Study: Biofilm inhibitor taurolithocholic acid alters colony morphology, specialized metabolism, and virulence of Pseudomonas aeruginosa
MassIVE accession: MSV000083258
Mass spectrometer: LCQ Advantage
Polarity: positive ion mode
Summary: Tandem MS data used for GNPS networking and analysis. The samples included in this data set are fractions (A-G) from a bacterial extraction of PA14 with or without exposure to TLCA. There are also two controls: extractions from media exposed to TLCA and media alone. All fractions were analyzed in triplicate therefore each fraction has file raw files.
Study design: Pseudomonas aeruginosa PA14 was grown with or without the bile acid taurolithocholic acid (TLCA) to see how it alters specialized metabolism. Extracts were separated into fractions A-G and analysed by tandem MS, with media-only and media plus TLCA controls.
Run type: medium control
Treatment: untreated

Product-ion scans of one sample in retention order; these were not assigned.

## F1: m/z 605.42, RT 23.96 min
369.61 5
410.21 4
418.52 2
425.66 23
426.38 3
436.95 2
441.34 4
493.04 54
493.79 4
549.20 100
594.97 21
595.85 5
605.11 11

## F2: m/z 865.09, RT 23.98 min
316.76 2
334.42 15
348.70 6
351.61 3
352.42 9
366.38 8
380.33 8
394.35 4
474.26 5
474.94 62
479.70 3
482.26 2
484.12 2
489.34 7
490.15 8
490.80 3
491.79 35
492.57 10
504.18 3
505.19 13
506.29 100
706.79 2
865.11 54

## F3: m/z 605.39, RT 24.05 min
313.50 6
369.61 9
410.13 4
425.11 2
425.73 27
437.04 9
482.81 4
483.80 3
493.08 61
549.22 100
594.98 21
595.98 3
605.09 7

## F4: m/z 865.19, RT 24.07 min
316.80 5
334.42 12
348.51 8
352.25 13
362.41 3
366.31 10
379.74 2
380.52 2
393.85 3
473.55 3
474.26 5
474.91 80
478.89 3
481.97 2
484.71 3
486.92 2
489.24 2
490.33 8
491.39 16
492.19 25
504.16 9
504.93 3
505.53 18
506.32 100
707.11 2
865.07 66

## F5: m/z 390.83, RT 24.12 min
112.62 4
148.85 100
162.77 3
166.60 49
180.59 5
259.72 4
260.45 13
278.65 76

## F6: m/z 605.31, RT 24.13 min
278.65 3
313.48 3
353.81 2
362.42 3
369.46 8
410.20 5
418.24 5
425.54 35
426.16 5
436.82 2
440.61 7
441.66 3
482.88 3
492.98 57
493.64 6
549.17 100
594.96 33
605.11 8

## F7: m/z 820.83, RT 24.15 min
399.72 16
429.52 11
447.01 32
454.83 21
459.86 48
538.28 15
608.06 100
624.35 37
625.57 5
699.55 22
707.80 31
785.36 23
820.87 35

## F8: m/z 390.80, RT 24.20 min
112.63 3
148.85 100
162.84 2
166.61 49
180.49 6
260.32 23
278.62 83

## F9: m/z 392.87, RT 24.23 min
112.59 5
113.60 7
148.87 97
149.90 60
150.86 6
162.81 5
164.85 4
166.66 62
167.62 27
168.64 5
180.47 5
181.64 4
259.10 3
260.48 34
261.45 41
262.48 2
278.61 57
279.65 100
280.56 12

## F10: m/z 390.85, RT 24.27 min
112.40 6
148.87 100
162.84 3
166.62 44
180.53 5
260.35 17
278.62 83

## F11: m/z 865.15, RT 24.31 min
290.67 3
316.83 12
332.51 4
334.50 20
348.54 7
352.31 17
362.70 2
365.87 6
366.61 9
380.54 4
393.76 2
394.57 5
474.89 100
476.30 2
479.99 3
487.31 3
489.71 5
490.51 4
491.21 23
492.13 52
500.86 4
502.45 4
503.53 7
504.35 6
505.03 9
505.69 38
506.41 96
865.01 85

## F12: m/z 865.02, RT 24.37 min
316.81 7
334.43 15
348.63 8
352.29 15
362.73 5
366.37 9
380.33 12
394.43 6
474.90 100
479.12 3
479.73 3
484.93 4
487.05 2
487.76 4
489.04 6
489.92 9
490.86 11
491.79 34
492.46 24
502.51 2
503.67 2
504.40 7
505.33 38
506.25 97
507.30 2
601.95 2
798.76 5
865.09 60

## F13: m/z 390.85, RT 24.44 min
112.64 4
148.88 100
162.86 6
166.60 65
180.48 6
259.35 4
260.29 21
277.83 3
278.61 78

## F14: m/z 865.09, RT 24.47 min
316.77 8
334.10 5
334.75 10
348.66 3
352.14 11
362.62 3
365.99 6
379.65 3
380.40 7
394.32 5
474.93 65
481.90 4
487.78 3
488.52 2
489.29 3
490.10 5
491.20 12
492.14 24
501.97 3
503.35 4
505.12 10
506.25 100
707.06 3
865.03 44

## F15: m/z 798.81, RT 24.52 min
588.54 24
602.08 59
680.93 46
686.33 26
729.67 34
769.78 32
798.96 100

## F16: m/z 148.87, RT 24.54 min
116.47 100
120.97 10
130.81 3
131.81 5
133.65 5
134.44 42
146.84 3
148.78 89

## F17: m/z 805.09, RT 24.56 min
301.57 2
336.35 5
412.97 100
413.96 88
529.49 4
692.65 14

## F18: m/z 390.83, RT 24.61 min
112.57 4
148.86 100
162.83 3
166.66 53
180.56 5
260.36 18
278.63 76

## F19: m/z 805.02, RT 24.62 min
412.95 100
414.02 91
414.83 2
423.33 3
444.35 5
479.38 4
591.24 4
609.31 5
692.02 5
757.96 5
759.19 2
789.41 2
805.06 9

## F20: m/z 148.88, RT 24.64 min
42.64 3
72.73 7
86.31 4
115.80 13
116.55 99
130.44 3
133.79 14
134.51 43
148.83 100

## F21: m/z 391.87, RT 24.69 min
112.48 4
148.87 96
150.07 3
162.92 4
166.60 51
180.55 4
259.04 3
260.41 31
277.84 4
278.63 100
279.67 4

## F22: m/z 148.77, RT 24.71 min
116.52 100
121.47 3
130.28 10
134.53 21
148.76 72

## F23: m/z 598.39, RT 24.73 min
242.75 8
249.67 9
278.54 7
297.46 5
298.42 12
305.59 20
306.30 8
346.57 4
354.89 14
355.68 5
361.82 25
362.54 8
390.73 4
410.58 10
417.93 39
418.61 7
466.79 5
467.57 4
468.38 4
484.88 11
485.62 17
486.36 4
498.36 4
499.26 9
540.96 7
541.62 100
578.92 10
579.93 5

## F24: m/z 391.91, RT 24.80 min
112.50 4
148.87 90
149.78 3
162.85 4
166.67 41
180.60 4
258.87 2
259.73 6
260.41 31
278.60 100
279.81 2

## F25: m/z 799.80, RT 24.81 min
408.77 20
440.43 10
545.19 54
560.32 100
602.42 18
612.87 23
660.10 43
682.57 4
721.50 49
740.90 39
785.14 11
800.00 33

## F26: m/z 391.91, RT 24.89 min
112.45 5
148.89 93
162.95 3
166.65 40
180.60 5
258.46 2
260.32 41
277.80 4
278.65 100

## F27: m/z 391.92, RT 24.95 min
112.51 6
148.86 72
149.88 5
166.66 42
180.57 6
259.35 4
260.37 31
278.62 100

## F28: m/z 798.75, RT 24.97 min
316.16 16
378.34 59
409.07 29
440.13 14
528.90 44
602.55 27
612.44 49
641.23 5
641.92 9
655.61 60
683.20 14
700.25 100
798.40 71

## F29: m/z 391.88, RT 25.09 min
112.35 6
148.87 87
162.87 3
166.65 43
180.58 4
259.30 6
260.44 32
277.73 7
278.64 100
279.49 3

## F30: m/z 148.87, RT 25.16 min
84.62 5
86.74 5
107.03 2
115.07 15
116.52 100
119.66 2
129.72 3
134.48 34
148.80 83

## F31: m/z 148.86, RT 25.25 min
72.56 3
101.83 4
116.53 100
130.89 4
134.38 25
148.76 67

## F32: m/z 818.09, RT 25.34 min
284.52 24
309.57 38
409.85 14
426.71 24
458.31 44
496.11 68
538.89 10
580.58 19
589.32 21
621.55 9
622.33 100
636.92 39
689.26 80
700.84 13
701.48 22
732.84 18
751.50 19
757.39 21
771.82 7
776.81 38
786.46 71

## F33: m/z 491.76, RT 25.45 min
265.93 9
266.71 23
267.65 17
284.52 13
288.78 7
298.26 15
299.50 5
334.34 17
348.47 11
352.54 12
356.44 7
361.38 8
365.40 10
378.64 100
379.69 41
380.74 12
385.95 15
395.62 12
396.60 9
397.28 23
407.92 6
410.08 46
410.74 32
411.57 31
417.13 14
426.38 15
480.06 6
491.53 8

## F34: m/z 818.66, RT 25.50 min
428.00 23
460.02 22
549.46 10
593.36 27
622.72 41
630.37 100
634.59 7
677.00 10
683.31 44
694.34 28
772.66 7
789.42 18
800.80 8
801.48 4
818.57 57

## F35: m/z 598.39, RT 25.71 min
178.27 5
193.27 5
298.26 4
298.97 4
305.55 19
306.40 13
347.50 4
354.36 13
355.16 5
361.63 15
362.52 9
372.24 4
386.29 4
409.74 7
411.00 11
417.40 16
418.15 38
467.45 8
468.69 4
480.33 6
484.79 8
485.63 21
498.11 6
540.98 7
541.68 100
542.75 5
579.62 16
598.24 7

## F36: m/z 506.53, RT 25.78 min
197.42 53
249.55 34
310.85 57
312.00 38
322.16 35
325.66 100
353.18 42
377.35 53
382.50 65
383.96 31
385.50 13
390.67 16
392.10 29
393.58 75
409.32 86
413.91 49
426.10 13
430.77 20
431.56 16
441.44 22
443.17 87
449.38 60
462.29 13
476.61 16
481.94 35
488.00 85
492.54 38
498.65 45

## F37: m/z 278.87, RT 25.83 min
148.83 69
162.86 9
165.62 10
166.61 100
178.83 3
180.64 4
204.52 17
232.56 10
246.57 9
259.91 2
261.69 10
264.21 4
278.77 6

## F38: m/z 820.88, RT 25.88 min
413.21 17
428.76 29
430.00 14
430.98 22
452.79 15
458.06 18
474.91 23
624.39 100
635.18 12
675.56 14
685.29 18
686.83 23
692.57 21
705.40 32
708.13 66
734.75 30
754.60 87
762.25 52
762.97 9
774.15 63
780.68 61
802.27 81
820.93 88

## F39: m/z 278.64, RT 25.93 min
112.83 6
126.34 6
148.85 54
162.59 13
165.67 8
166.59 100
203.67 4
204.63 16
233.02 12
250.77 7
268.44 20
278.61 7

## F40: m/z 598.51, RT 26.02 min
186.46 4
242.81 2
249.63 10
299.05 17
305.54 9
306.29 5
345.88 3
354.75 14
361.43 8
362.44 14
402.43 2
410.90 13
411.56 2
417.90 44
418.72 12
463.59 3
466.76 2
468.36 2
484.87 2
485.65 28
498.23 9
500.42 3
540.90 6
541.55 100
542.24 26
578.94 5
580.07 7
580.83 2

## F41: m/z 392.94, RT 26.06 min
112.65 2
113.58 4
148.89 70
149.85 33
162.92 5
166.64 31
167.61 19
168.69 4
259.24 6
260.30 12
261.41 28
278.67 32
279.64 100
280.73 6
393.12 3

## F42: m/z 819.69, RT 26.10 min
429.02 100
533.81 63
541.95 86
551.37 30
590.43 62
594.73 24
623.50 96
628.57 26
668.97 6
693.59 94
713.37 15
733.65 41
749.31 29
768.05 17
773.64 28
782.92 40
801.55 68
802.23 34
805.12 26
817.71 35

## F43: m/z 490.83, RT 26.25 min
245.54 3
265.53 4
266.60 38
274.93 3
280.52 6
283.81 10
288.91 2
298.08 6
320.64 3
354.65 3
355.69 5
364.48 3
369.25 21
377.78 4
378.60 100
389.60 7
394.71 5
396.48 3
407.29 4
408.98 18
409.93 40
410.58 10
417.80 6
425.65 6
426.97 6
453.90 2
483.11 3
491.02 5

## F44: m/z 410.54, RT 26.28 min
201.48 3
241.62 3
245.86 6
250.59 4
257.73 9
273.33 4
305.64 7
306.50 15
307.16 3
308.33 2
313.55 34
321.45 4
325.86 3
329.38 8
353.79 9
354.62 8
362.17 24
363.11 14
368.02 10
369.41 100
370.27 17
371.13 3
375.88 3
381.37 3
385.06 5
385.74 4
410.91 2

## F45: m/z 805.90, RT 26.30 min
412.96 76
414.18 21
415.00 58
416.04 41
506.31 19
510.99 38
551.78 100
558.67 32
571.20 11
610.20 81
669.75 18
687.80 24
770.27 12
806.13 73

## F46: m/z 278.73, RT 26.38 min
148.86 42
154.97 7
163.04 6
164.00 4
166.61 100
201.33 3
204.55 25
222.60 14
229.49 8
278.38 37

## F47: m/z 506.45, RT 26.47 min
200.14 29
231.88 8
240.38 12
276.77 7
281.66 33
301.39 12
334.59 8
337.48 12
348.87 14
350.69 17
357.28 10
362.13 49
365.16 18
366.52 9
367.69 14
375.94 7
379.49 34
382.40 10
394.68 35
398.92 12
433.61 30
440.59 14
446.18 100
470.40 10
473.33 25
477.00 18
478.01 28
487.13 6

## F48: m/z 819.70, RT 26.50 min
354.79 31
384.12 32
447.85 22
506.28 30
518.93 34
523.16 100
544.68 28
621.94 20
653.87 79
660.49 22
676.78 63
694.64 16
729.13 33
776.38 5
783.03 60
786.69 5
788.75 30
796.99 9
804.93 28

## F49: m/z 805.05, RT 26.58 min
413.01 98
413.98 100
429.08 3
549.81 3
608.51 10
686.09 4
714.82 3
758.98 4
803.40 8

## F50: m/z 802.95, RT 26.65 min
657.96 5
742.68 20
759.88 21
760.71 20
789.28 9
796.65 48
802.81 100

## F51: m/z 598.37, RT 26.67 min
249.46 6
298.76 17
299.61 5
305.49 19
306.45 14
354.59 24
355.54 6
361.64 16
362.25 23
386.46 7
387.40 8
401.94 5
410.63 9
417.43 20
418.18 67
466.88 11
467.81 6
481.55 4
484.79 15
485.50 18
486.14 7
498.16 8
499.05 5
541.46 100
542.11 23
578.90 11
579.90 14
580.98 5
